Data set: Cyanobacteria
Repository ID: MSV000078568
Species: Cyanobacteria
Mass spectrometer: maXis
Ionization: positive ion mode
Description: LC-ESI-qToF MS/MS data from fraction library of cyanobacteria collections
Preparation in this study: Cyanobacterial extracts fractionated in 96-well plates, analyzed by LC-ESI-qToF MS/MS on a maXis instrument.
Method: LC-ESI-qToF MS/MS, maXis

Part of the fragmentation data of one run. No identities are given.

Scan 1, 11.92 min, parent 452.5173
very strong [> 50 %]:
452.5180
medium [4–15 %]:
382.3085,228.2698,226.9622,380.2664,197.1145,385.2233,121.9677,103.9567,352.2370,187.0442,200.2341,369.2356

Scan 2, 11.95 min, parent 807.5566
very strong [> 50 %]:
807.5574
strong [15–50 %]:
430.9097
medium [4–15 %]:
498.3093,674.4338,805.6030,606.4122,795.4576,121.1032,386.2633,626.5149,146.1213,272.1844,497.3105,211.1460

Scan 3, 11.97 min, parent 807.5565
very strong [> 50 %]:
807.5580
medium [4–15 %]:
497.3102,226.9518,804.5895,158.9608,805.5049,574.4809,146.1157,201.0884,430.9130,746.4573,607.3868,608.4329,804.6562

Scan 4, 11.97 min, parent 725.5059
very strong [> 50 %]:
725.5061,685.4343
strong [15–50 %]:
686.4387,723.4968
medium [4–15 %]:
723.5959,721.6129,721.5696,722.6093,225.1279,456.8574,546.5194,660.4252,721.5013,339.3357

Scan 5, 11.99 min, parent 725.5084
very strong [> 50 %]:
725.5084
strong [15–50 %]:
685.4289,686.4314
medium [4–15 %]:
723.4880,660.4321,687.4360,721.6168,723.4097,722.5989,708.5871,226.9488,430.9282,469.2775,722.4752

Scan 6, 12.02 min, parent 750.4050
very strong [> 50 %]:
709.3798
strong [15–50 %]:
711.3791,710.3836,712.3802
medium [4–15 %]:
750.4102
weak [≤ 4 %]:
713.3852,695.3422,748.5433,747.8497,693.3489,226.9513,710.4738,694.3562,746.8441

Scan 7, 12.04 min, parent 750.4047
very strong [> 50 %]:
709.3803
strong [15–50 %]:
711.3780,710.3829,712.3840
medium [4–15 %]:
693.3466
weak [≤ 4 %]:
694.3539,695.3434,713.3810,696.3537,748.5551,750.4064,746.8590,653.3163,495.5696

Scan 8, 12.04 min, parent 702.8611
very strong [> 50 %]:
226.9520,430.9122
strong [15–50 %]:
158.9659,362.9252,699.5756,566.8943,633.4240,498.9025,632.4238,638.4043,421.1958,701.1626
medium [4–15 %]:
146.1781,379.1983

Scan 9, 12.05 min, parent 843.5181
very strong [> 50 %]:
775.5358
strong [15–50 %]:
776.5389,777.5430,774.5325,773.5038,226.9491,840.4961
medium [4–15 %]:
642.4033,497.3038,779.3941,841.6847,798.5145,843.5269,644.4379

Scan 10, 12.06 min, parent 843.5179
very strong [> 50 %]:
775.5303,776.5332
strong [15–50 %]:
777.5370,497.3091,642.4125,226.9516
medium [4–15 %]:
774.5062,773.5165,841.6916,519.2911,839.4849,843.5235,797.5110,840.5095

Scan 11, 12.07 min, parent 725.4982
very strong [> 50 %]:
725.4973,723.5701
strong [15–50 %]:
685.4381
medium [4–15 %]:
723.4894,687.4554,686.4315,707.4841,722.5345,686.2303,352.2258,558.3798,315.1976,427.3223,420.9180

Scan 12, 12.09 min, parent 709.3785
very strong [> 50 %]:
642.4055
strong [15–50 %]:
643.4145,226.9534,644.4216,707.4609,709.3769,693.3425,352.2308
medium [4–15 %]:
705.5126,637.4091,175.1166,706.4680,494.5680,705.4120
